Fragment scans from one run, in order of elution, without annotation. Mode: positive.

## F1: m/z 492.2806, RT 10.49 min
	111.134/9%
	113.054/6%
	115.091/4%
	123.166/7%
	125.122/4%
	155.098/4%
	157.120/7%
	287.228/4%
	319.182/6%
	338.382/19%
	362.316/19%
	404.343/8%
	415.165/8%
	417.257/4%
	425.411/4%
	429.320/4%
	432.388/12%
	456.507/5%
	457.299/12%
	474.280/100%
	475.243/41%
	483.851/8%

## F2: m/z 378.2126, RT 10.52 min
	95.088/11%
	99.095/95%
	109.087/9%
	111.115/9%
	113.155/31%
	114.010/15%
	115.070/64%
	123.067/23%
	125.170/9%
	127.102/10%
	131.117/9%
	137.147/14%
	139.184/11%
	141.179/32%
	157.112/35%
	171.139/12%
	248.184/27%
	311.180/9%
	318.300/14%
	343.302/15%
	360.291/100%
	361.297/89%

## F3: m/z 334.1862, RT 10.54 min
	97.136/29%
	109.146/23%
	111.085/12%
	113.149/14%
	115.052/23%
	141.096/14%
	149.162/22%
	153.195/6%
	157.108/8%
	162.109/5%
	167.093/12%
	169.049/33%
	171.176/38%
	204.192/9%
	215.075/18%
	259.129/7%
	271.211/8%
	274.255/9%
	298.158/6%
	299.188/22%
	316.268/57%
	317.164/100%

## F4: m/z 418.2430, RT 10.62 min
	123.139/6%
	127.162/8%
	165.126/4%
	223.098/4%
	275.235/8%
	277.224/5%
	293.205/6%
	305.235/4%
	319.272/5%
	321.211/6%
	331.200/10%
	342.326/4%
	359.222/16%
	361.188/13%
	363.172/10%
	373.267/10%
	375.260/5%
	383.340/10%
	384.354/6%
	391.393/5%
	401.264/100%
	402.210/22%

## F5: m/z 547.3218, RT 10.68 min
	177.178/2%
	255.182/3%
	345.246/2%
	417.261/10%
	431.346/3%
	447.026/4%
	459.363/7%
	473.229/4%
	485.411/3%
	487.138/8%
	489.268/7%
	501.455/2%
	503.295/6%
	510.565/2%
	511.492/4%
	512.374/7%
	528.506/17%
	529.458/59%
	530.358/27%
	536.498/3%
	538.735/4%
	547.330/100%

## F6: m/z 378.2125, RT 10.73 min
	95.098/21%
	97.110/29%
	99.099/65%
	101.083/28%
	109.114/12%
	111.051/39%
	113.123/41%
	115.064/39%
	123.016/33%
	139.044/13%
	141.121/26%
	157.100/39%
	159.169/12%
	171.159/13%
	191.213/11%
	231.036/20%
	248.045/33%
	318.301/18%
	332.275/14%
	343.227/22%
	360.195/93%
	361.222/100%

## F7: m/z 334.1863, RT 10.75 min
	97.085/24%
	101.124/18%
	109.051/14%
	113.092/20%
	127.110/6%
	131.074/5%
	139.128/4%
	149.120/10%
	157.083/16%
	167.177/9%
	169.144/21%
	171.156/18%
	204.197/5%
	215.239/17%
	237.204/5%
	257.239/7%
	259.119/4%
	274.215/8%
	276.172/7%
	299.227/12%
	316.353/59%
	317.165/100%

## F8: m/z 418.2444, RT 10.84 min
	113.130/4%
	127.019/7%
	175.103/5%
	195.136/6%
	205.161/5%
	209.054/5%
	249.214/5%
	275.202/10%
	289.225/5%
	293.176/6%
	319.219/7%
	331.306/10%
	355.151/5%
	359.138/26%
	361.023/14%
	363.174/24%
	373.303/12%
	375.301/7%
	383.265/16%
	384.206/7%
	401.215/100%
	402.174/27%

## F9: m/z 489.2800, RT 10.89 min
	253.209/4%
	283.239/6%
	317.156/5%
	333.210/3%
	359.337/6%
	375.273/3%
	377.331/7%
	385.323/3%
	387.292/4%
	389.309/7%
	395.150/3%
	401.234/14%
	429.246/12%
	431.410/10%
	433.288/6%
	443.207/6%
	445.217/6%
	453.503/10%
	454.316/5%
	471.281/100%
	472.263/30%
	480.859/40%

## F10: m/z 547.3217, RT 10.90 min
	277.120/5%
	303.227/5%
	325.227/4%
	387.176/4%
	417.258/15%
	431.294/4%
	443.408/4%
	447.361/5%
	449.283/4%
	459.363/7%
	473.334/5%
	485.443/6%
	487.284/16%
	489.341/13%
	501.400/5%
	503.309/10%
	511.517/12%
	512.364/13%
	528.471/18%
	529.452/100%
	530.354/38%
	538.666/6%

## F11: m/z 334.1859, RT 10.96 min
	99.082/15%
	101.062/30%
	111.127/16%
	113.082/19%
	125.065/10%
	127.053/10%
	149.075/20%
	155.067/14%
	157.102/18%
	167.144/11%
	169.033/31%
	171.141/30%
	194.212/6%
	204.091/6%
	215.155/10%
	242.969/9%
	256.232/6%
	267.151/7%
	274.200/14%
	299.141/15%
	316.192/69%
	317.227/100%

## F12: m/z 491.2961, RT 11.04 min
	109.097/8%
	111.129/11%
	113.080/13%
	137.143/9%
	139.010/8%
	153.068/9%
	157.090/12%
	248.074/10%
	362.185/47%
	404.219/9%
	417.262/12%
	431.495/10%
	432.273/29%
	434.220/15%
	441.353/13%
	447.349/13%
	456.325/15%
	457.178/43%
	473.557/30%
	474.385/100%
	475.234/67%
	483.591/17%

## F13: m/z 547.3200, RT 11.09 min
	305.241/5%
	309.168/6%
	361.344/5%
	375.369/5%
	415.258/4%
	417.276/18%
	428.473/6%
	443.350/5%
	447.332/5%
	459.221/13%
	471.370/6%
	473.430/7%
	485.442/6%
	487.375/27%
	489.359/12%
	503.332/9%
	511.614/10%
	512.327/11%
	528.668/42%
	529.521/100%
	530.364/37%
	538.543/6%

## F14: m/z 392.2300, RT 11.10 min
	97.092/18%
	111.135/11%
	113.117/49%
	114.983/9%
	123.143/10%
	148.986/62%
	150.145/26%
	157.038/14%
	167.135/15%
	168.117/10%
	245.186/9%
	261.984/24%
	279.154/26%
	280.113/52%
	330.379/9%
	331.927/17%
	341.205/10%
	356.269/15%
	357.289/38%
	374.227/82%
	375.208/100%
	384.361/8%

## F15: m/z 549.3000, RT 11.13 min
	305.290/8%
	347.367/10%
	419.261/21%
	433.138/9%
	435.288/14%
	447.296/7%
	449.243/17%
	461.366/23%
	473.313/11%
	475.361/14%
	487.519/14%
	489.310/45%
	491.374/24%
	503.511/13%
	505.481/12%
	513.385/23%
	514.346/13%
	530.575/35%
	531.422/100%
	532.280/40%
	540.274/15%
	540.957/53%

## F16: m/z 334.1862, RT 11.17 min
	97.080/26%
	99.126/18%
	101.053/32%
	113.105/16%
	115.108/26%
	123.072/24%
	141.098/8%
	149.135/22%
	155.125/8%
	157.075/17%
	167.099/16%
	169.074/19%
	171.086/23%
	215.113/12%
	229.220/7%
	274.240/8%
	275.242/8%
	298.359/8%
	299.165/20%
	306.211/7%
	316.226/54%
	317.198/100%

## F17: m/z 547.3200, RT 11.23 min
	285.168/4%
	295.201/6%
	303.003/7%
	341.195/6%
	357.244/4%
	415.308/6%
	417.134/22%
	419.244/4%
	443.312/4%
	459.276/16%
	473.114/6%
	485.425/8%
	487.213/22%
	488.297/7%
	489.414/16%
	501.478/6%
	503.417/9%
	511.501/12%
	512.357/10%
	528.568/33%
	529.445/100%
	530.293/38%

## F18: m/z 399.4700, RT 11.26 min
	98.984/3%
	101.096/10%
	123.042/8%
	125.000/4%
	137.057/2%
	143.011/12%
	183.062/4%
	193.085/2%
	195.099/4%
	199.073/100%
	207.100/3%
	209.079/4%
	213.055/4%
	225.085/2%
	243.099/4%
	255.122/2%
	267.121/7%
	296.295/4%
	299.162/35%
	311.148/4%
	353.318/3%
	381.316/6%

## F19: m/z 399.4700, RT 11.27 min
	199.066/15%
	255.228/2%
	267.050/2%
	269.164/2%
	299.172/100%
	311.291/6%
	339.072/3%
	353.350/3%
	381.311/12%

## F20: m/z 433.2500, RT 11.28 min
	209.109/6%
	275.214/7%
	293.247/5%
	303.129/9%
	312.346/6%
	313.310/10%
	319.128/4%
	321.076/7%
	323.043/8%
	333.189/5%
	335.174/4%
	345.251/7%
	373.180/10%
	374.652/5%
	375.444/11%
	387.323/10%
	389.390/6%
	392.458/13%
	397.305/12%
	398.273/6%
	415.272/100%
	416.250/51%

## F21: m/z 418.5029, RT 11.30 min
	99.035/6%
	113.078/5%
	123.124/6%
	139.110/4%
	157.066/3%
	169.123/4%
	231.090/3%
	288.062/4%
	331.323/4%
	341.214/11%
	355.240/6%
	357.151/4%
	360.352/9%
	361.016/7%
	373.221/3%
	375.216/4%
	376.425/32%
	377.440/27%
	382.130/6%
	383.309/23%
	400.227/32%
	401.223/100%

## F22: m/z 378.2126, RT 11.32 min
	99.095/64%
	113.095/41%
	123.073/28%
	132.040/16%
	141.070/27%
	155.181/15%
	157.151/42%
	159.141/14%
	169.131/13%
	181.227/20%
	197.818/12%
	221.282/11%
	248.092/40%
	289.292/13%
	290.273/39%
	301.019/12%
	314.356/18%
	320.353/16%
	342.244/11%
	343.265/22%
	360.315/86%
	361.176/100%

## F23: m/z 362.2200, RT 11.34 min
	95.101/3%
	97.135/13%
	101.087/9%
	111.127/8%
	113.031/12%
	115.076/12%
	123.163/7%
	141.151/3%
	157.111/11%
	201.235/4%
	230.289/3%
	231.919/4%
	285.120/5%
	302.183/8%
	303.189/5%
	304.255/3%
	317.254/4%
	326.216/4%
	327.216/9%
	344.311/37%
	345.143/100%
	345.744/4%

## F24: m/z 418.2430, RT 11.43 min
	95.085/2%
	123.080/4%
	137.096/2%
	335.831/2%
	360.839/100%
	401.235/2%
	401.308/3%

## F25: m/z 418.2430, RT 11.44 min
	123.130/5%
	127.118/7%
	137.142/5%
	195.093/16%
	275.172/7%
	293.272/7%
	305.248/7%
	306.886/6%
	319.146/5%
	331.313/15%
	345.321/6%
	357.393/5%
	359.238/20%
	361.166/14%
	363.169/25%
	373.253/6%
	375.416/5%
	383.298/11%
	384.157/8%
	391.314/5%
	401.236/100%
	402.161/39%

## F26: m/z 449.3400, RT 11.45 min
	97.065/59%
	99.044/100%
	114.061/50%
	115.075/77%
	123.042/77%
	123.081/52%
	137.096/50%
	169.086/72%
	193.085/51%
	226.174/49%
	292.141/40%
	361.246/37%
	361.307/51%
	369.267/37%
	387.301/39%
	389.157/56%
	389.207/58%
	389.262/38%
	403.024/53%
	413.343/49%
	431.272/51%
	431.317/51%

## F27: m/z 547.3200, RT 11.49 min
	295.253/5%
	347.235/5%
	357.227/5%
	361.169/5%
	415.337/6%
	417.247/23%
	433.403/6%
	447.141/6%
	459.276/7%
	471.316/7%
	473.390/6%
	487.348/26%
	488.351/5%
	489.272/17%
	501.395/8%
	503.311/8%
	511.387/10%
	512.348/10%
	528.585/18%
	529.462/100%
	530.364/31%
	538.897/9%

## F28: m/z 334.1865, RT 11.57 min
	95.062/7%
	97.126/28%
	99.117/15%
	101.092/34%
	109.019/15%
	111.144/11%
	113.032/27%
	115.062/27%
	149.056/10%
	157.090/14%
	165.029/12%
	167.175/21%
	169.063/34%
	171.057/32%
	215.200/14%
	234.205/8%
	246.200/8%
	274.178/11%
	281.122/7%
	299.191/22%
	316.210/69%
	317.142/100%

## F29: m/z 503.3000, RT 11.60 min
	195.127/8%
	255.167/6%
	299.089/8%
	309.355/7%
	314.868/9%
	370.981/11%
	373.275/13%
	402.817/6%
	415.435/11%
	421.501/8%
	427.390/7%
	443.219/28%
	444.064/6%
	445.398/25%
	457.547/6%
	459.421/11%
	467.333/15%
	468.355/12%
	475.219/7%
	484.394/10%
	485.390/100%
	486.314/57%

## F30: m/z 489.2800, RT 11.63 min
	108.116/4%
	123.043/7%
	133.086/12%
	143.005/5%
	165.128/5%
	204.981/33%
	222.992/26%
	255.120/8%
	265.002/6%
	283.117/8%
	291.127/7%
	317.106/97%
	330.248/8%
	335.116/100%
	347.975/5%
	363.306/5%
	377.131/10%
	424.217/5%
	471.420/8%

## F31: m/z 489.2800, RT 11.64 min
	255.099/6%
	283.133/7%
	289.267/5%
	317.218/46%
	335.166/13%
	357.351/5%
	359.250/11%
	375.253/7%
	377.204/77%
	391.199/7%
	401.113/16%
	414.412/6%
	415.217/7%
	429.327/14%
	431.338/12%
	445.397/7%
	453.398/13%
	454.382/9%
	470.564/12%
	471.413/100%
	472.320/49%
	480.802/53%

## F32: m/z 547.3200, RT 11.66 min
	245.232/3%
	303.233/3%
	333.295/3%
	343.309/3%
	361.257/3%
	415.253/3%
	417.261/11%
	447.088/3%
	459.311/6%
	471.343/3%
	484.360/3%
	487.232/11%
	488.654/5%
	489.350/7%
	501.406/4%
	503.232/5%
	511.553/9%
	512.409/6%
	529.364/100%
	530.320/31%
	534.821/4%
	538.805/5%

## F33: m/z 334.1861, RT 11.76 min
	97.083/28%
	99.059/10%
	101.113/36%
	111.137/9%
	115.121/22%
	121.123/8%
	123.085/12%
	141.009/10%
	149.060/9%
	157.107/12%
	167.194/18%
	169.181/24%
	171.062/22%
	215.155/13%
	257.066/9%
	267.313/10%
	271.277/12%
	274.255/10%
	299.290/21%
	306.363/18%
	316.191/44%
	317.177/100%

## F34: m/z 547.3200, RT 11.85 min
	329.145/5%
	357.319/3%
	372.954/4%
	391.293/4%
	403.259/4%
	415.027/4%
	417.223/17%
	433.375/4%
	447.318/4%
	458.967/10%
	471.287/5%
	485.496/4%
	487.214/16%
	489.255/12%
	501.456/4%
	503.488/5%
	511.420/7%
	512.331/9%
	528.603/18%
	529.509/100%
	530.412/34%
	538.586/5%

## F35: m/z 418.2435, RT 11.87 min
	93.898/3%
	95.085/4%
	98.068/3%
	99.044/4%
	109.101/4%
	123.080/4%
	123.117/4%
	149.131/3%
	151.929/3%
	152.101/2%
	205.009/2%
	312.038/3%
	359.177/6%
	360.839/100%
	363.164/4%
	401.305/4%

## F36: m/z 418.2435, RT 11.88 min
	123.142/9%
	127.027/8%
	195.199/7%
	275.049/13%
	289.280/6%
	305.227/5%
	317.260/4%
	319.277/6%
	321.233/5%
	331.358/15%
	345.221/4%
	357.374/5%
	359.222/18%
	360.658/5%
	361.440/10%
	363.258/16%
	373.363/11%
	375.418/7%
	383.193/12%
	384.285/6%
	401.244/100%
	402.249/29%

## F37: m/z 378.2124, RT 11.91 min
	95.122/12%
	99.110/31%
	109.099/9%
	111.075/24%
	113.071/35%
	115.143/46%
	123.064/18%
	139.120/12%
	141.105/24%
	155.194/13%
	157.029/42%
	159.196/7%
	195.231/10%
	231.167/7%
	248.184/26%
	316.380/8%
	318.171/14%
	336.193/15%
	343.261/20%
	359.416/16%
	360.292/100%
	361.261/60%

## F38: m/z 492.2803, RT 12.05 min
	101.081/8%
	113.078/17%
	123.126/24%
	125.127/8%
	157.135/19%
	169.106/9%
	362.208/28%
	392.313/9%
	403.351/14%
	432.336/29%
	433.184/9%
	434.347/14%
	441.221/8%
	445.335/9%
	446.365/10%
	447.386/13%
	455.878/13%
	457.240/30%
	473.513/41%
	474.377/100%
	475.329/82%
	483.775/12%

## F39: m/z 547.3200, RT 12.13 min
	359.190/4%
	361.199/6%
	373.258/4%
	391.288/5%
	417.170/24%
	433.295/4%
	435.219/6%
	443.342/6%
	459.365/8%
	471.282/6%
	487.173/23%
	488.574/7%
	489.385/18%
	501.261/7%
	503.329/11%
	511.391/11%
	512.350/10%
	528.674/19%
	529.405/100%
	530.276/49%
	536.331/6%
	538.302/7%

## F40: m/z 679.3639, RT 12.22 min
	335.240/12%
	379.091/12%
	391.188/17%
	411.288/11%
	421.209/17%
	434.388/12%
	435.332/15%
	475.258/12%
	477.236/20%
	478.863/14%
	491.410/17%
	549.370/52%
	563.266/11%
	565.350/15%
	591.489/18%
	605.386/11%
	619.398/42%
	621.477/36%
	623.355/16%
	635.358/11%
	661.431/100%
	662.487/62%

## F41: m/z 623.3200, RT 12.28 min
	147.117/6%
	148.120/3%
	189.164/2%
	190.167/2%
	223.052/2%
	239.047/2%
	244.998/6%
	246.002/1%
	295.109/3%
	296.113/2%
	321.029/2%
	322.032/1%
	352.175/2%
	377.092/5%
	378.095/5%
	433.155/32%
	434.158/52%
	435.160/12%
	510.191/2%
	566.252/3%
	623.317/100%

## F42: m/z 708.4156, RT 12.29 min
	402.249/7%
	404.336/9%
	464.260/8%
	523.331/9%
	538.549/7%
	578.375/7%
	589.448/10%
	619.401/7%
	621.427/100%
	632.683/9%
	645.538/10%
	647.553/10%
	648.561/12%
	649.539/8%
	650.351/13%
	662.370/14%
	665.368/7%
	672.527/9%
	673.526/25%
	690.637/32%
	691.449/7%
	700.232/11%

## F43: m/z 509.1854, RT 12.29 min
	223.062/12%
	279.131/9%
	397.059/4%
	453.130/100%
	453.785/2%
	509.185/64%

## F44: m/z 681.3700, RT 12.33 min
	291.209/4%
	365.248/4%
	377.219/4%
	395.235/5%
	421.232/7%
	437.252/6%
	453.191/6%
	475.311/5%
	489.380/5%
	500.651/5%
	507.284/6%
	518.417/8%
	551.452/12%
	607.447/8%
	621.382/43%
	622.394/100%
	625.466/12%
	635.508/7%
	639.366/16%
	645.443/6%
	662.573/9%
	663.496/19%

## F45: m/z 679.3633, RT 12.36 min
	193.106/23%
	195.185/33%
	250.110/36%
	255.108/11%
	275.125/14%
	302.236/11%
	354.996/15%
	397.202/18%
	451.286/14%
	463.291/17%
	476.430/21%
	493.521/35%
	503.384/26%
	505.440/34%
	549.386/32%
	619.371/32%
	621.445/22%
	623.295/35%
	643.039/14%
	650.066/20%
	660.771/40%
	662.456/100%

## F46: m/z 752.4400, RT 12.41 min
	295.097/17%
	406.484/18%
	477.517/19%
	508.399/15%
	564.464/16%
	621.258/43%
	622.439/42%
	631.333/28%
	664.445/14%
	667.394/15%
	689.635/22%
	692.548/52%
	694.467/44%
	709.065/34%
	716.089/16%
	716.850/16%
	717.528/35%
	734.021/42%
	734.711/100%
	735.592/51%
	743.111/14%
	744.012/14%

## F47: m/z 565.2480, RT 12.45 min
	215.148/4%
	241.244/3%
	271.197/10%
	279.117/4%
	335.190/17%
	453.195/7%
	509.239/100%
	547.372/6%
	548.356/3%

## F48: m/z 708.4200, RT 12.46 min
	169.021/15%
	317.077/19%
	321.303/17%
	406.383/15%
	519.385/14%
	520.219/16%
	535.444/16%
	562.433/21%
	578.283/55%
	618.652/16%
	620.432/18%
	621.347/36%
	634.641/17%
	648.442/36%
	649.430/17%
	650.510/31%
	663.745/16%
	673.296/74%
	689.380/18%
	690.513/90%
	691.446/100%
	700.043/18%

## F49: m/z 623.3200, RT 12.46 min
	147.117/8%
	148.120/5%
	189.164/3%
	190.167/3%
	216.147/3%
	223.052/3%
	239.047/3%
	244.998/9%
	279.116/3%
	280.118/3%
	295.111/4%
	296.111/3%
	321.030/4%
	322.034/3%
	377.092/8%
	378.096/6%
	433.154/46%
	434.158/61%
	435.160/13%
	510.186/3%
	511.191/4%
	623.317/100%

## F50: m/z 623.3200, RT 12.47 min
	241.158/4%
	242.166/5%
	243.146/3%
	271.185/7%
	272.210/8%
	273.210/5%
	279.082/3%
	280.098/2%
	335.146/7%
	336.155/9%
	337.223/8%
	433.087/3%
	434.121/5%
	435.248/2%
	509.194/4%
	510.179/14%
	511.191/25%
	563.387/3%
	565.353/4%
	566.289/33%
	567.248/100%
	605.436/4%

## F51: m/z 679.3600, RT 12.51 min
	309.289/9%
	391.339/9%
	433.191/11%
	435.375/14%
	447.316/11%
	463.325/10%
	477.250/13%
	505.349/10%
	507.418/11%
	519.379/11%
	549.380/26%
	565.295/14%
	575.177/10%
	591.358/22%
	605.471/19%
	619.409/41%
	621.307/29%
	623.567/11%
	633.373/13%
	644.469/10%
	661.348/100%
	662.531/57%

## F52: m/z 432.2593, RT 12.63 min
	111.123/5%
	127.019/7%
	275.065/5%
	289.249/7%
	303.231/8%
	313.274/5%
	319.256/6%
	320.956/17%
	323.117/8%
	333.232/5%
	345.232/6%
	371.328/8%
	373.027/25%
	375.221/13%
	387.332/14%
	389.255/6%
	390.966/5%
	397.227/13%
	398.263/14%
	414.365/8%
	415.305/100%
	416.252/81%

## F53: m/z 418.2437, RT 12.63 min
	95.086/3%
	97.065/5%
	99.044/3%
	101.854/3%
	109.101/7%
	109.130/4%
	123.080/3%
	123.967/3%
	128.875/3%
	135.117/3%
	137.097/4%
	149.024/8%
	222.099/3%
	360.839/100%
	361.055/3%
	363.165/3%

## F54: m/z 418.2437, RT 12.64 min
	85.100/7%
	113.081/7%
	123.043/7%
	127.163/16%
	247.138/5%
	251.175/5%
	275.150/21%
	291.289/5%
	293.235/13%
	319.087/5%
	331.356/13%
	345.233/6%
	359.178/19%
	361.246/15%
	363.102/23%
	373.337/6%
	377.182/7%
	383.258/17%
	384.257/10%
	400.754/13%
	401.419/100%
	402.210/34%

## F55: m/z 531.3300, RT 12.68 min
	255.193/10%
	269.142/8%
	271.235/7%
	283.135/7%
	311.256/12%
	327.287/12%
	341.205/10%
	371.251/7%
	399.141/10%
	401.285/26%
	443.366/15%
	455.158/8%
	456.134/6%
	457.101/8%
	471.187/29%
	473.154/32%
	487.178/16%
	495.419/15%
	496.302/20%
	513.295/100%
	514.225/44%
	522.401/7%

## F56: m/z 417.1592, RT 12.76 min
	147.022/2%
	159.116/1%
	165.010/2%
	210.983/2%
	215.150/3%
	223.046/3%
	228.976/3%
	271.194/2%
	279.109/10%
	297.143/1%
	304.981/7%
	335.161/15%
	357.016/1%
	361.095/40%
	387.183/1%
	399.239/3%
	400.258/1%
	417.155/100%

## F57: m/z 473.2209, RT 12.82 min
	117.010/9%
	123.041/4%
	123.081/2%
	137.057/2%
	147.021/17%
	147.117/3%
	159.021/2%
	165.031/11%
	181.084/2%
	195.100/2%
	210.992/4%
	211.093/2%
	229.003/8%
	267.121/3%
	305.035/4%
	305.125/2%
	361.096/19%
	361.190/11%
	387.149/5%
	417.159/67%
	417.220/8%
	473.221/100%

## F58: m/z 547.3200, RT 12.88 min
	123.061/8%
	255.126/5%
	309.175/5%
	325.224/5%
	359.291/6%
	374.203/5%
	417.251/24%
	447.301/5%
	459.444/8%
	470.495/6%
	471.314/6%
	473.262/8%
	487.384/26%
	489.289/11%
	501.437/6%
	503.467/7%
	511.467/15%
	512.309/13%
	528.490/28%
	529.449/100%
	530.369/44%
	538.667/19%

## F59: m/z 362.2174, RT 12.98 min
	97.110/11%
	99.112/18%
	101.061/10%
	113.124/14%
	115.070/10%
	123.131/9%
	137.140/6%
	139.058/4%
	151.087/7%
	157.095/16%
	232.290/5%
	274.131/4%
	285.221/6%
	287.241/5%
	302.095/7%
	303.165/5%
	326.333/6%
	327.268/10%
	334.313/5%
	344.243/41%
	345.150/98%
	362.214/100%

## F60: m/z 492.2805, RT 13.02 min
	111.075/13%
	113.036/13%
	123.091/28%
	125.142/15%
	131.093/10%
	139.053/11%
	157.022/19%
	287.137/12%
	362.182/45%
	404.293/13%
	415.278/10%
	417.223/9%
	432.284/38%
	433.254/10%
	446.302/12%
	456.453/15%
	457.172/30%
	473.465/40%
	474.380/100%
	475.222/79%
	483.291/10%
	483.904/17%

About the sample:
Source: Homo sapiens
Mass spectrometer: LTQ Velos ETD
Sample: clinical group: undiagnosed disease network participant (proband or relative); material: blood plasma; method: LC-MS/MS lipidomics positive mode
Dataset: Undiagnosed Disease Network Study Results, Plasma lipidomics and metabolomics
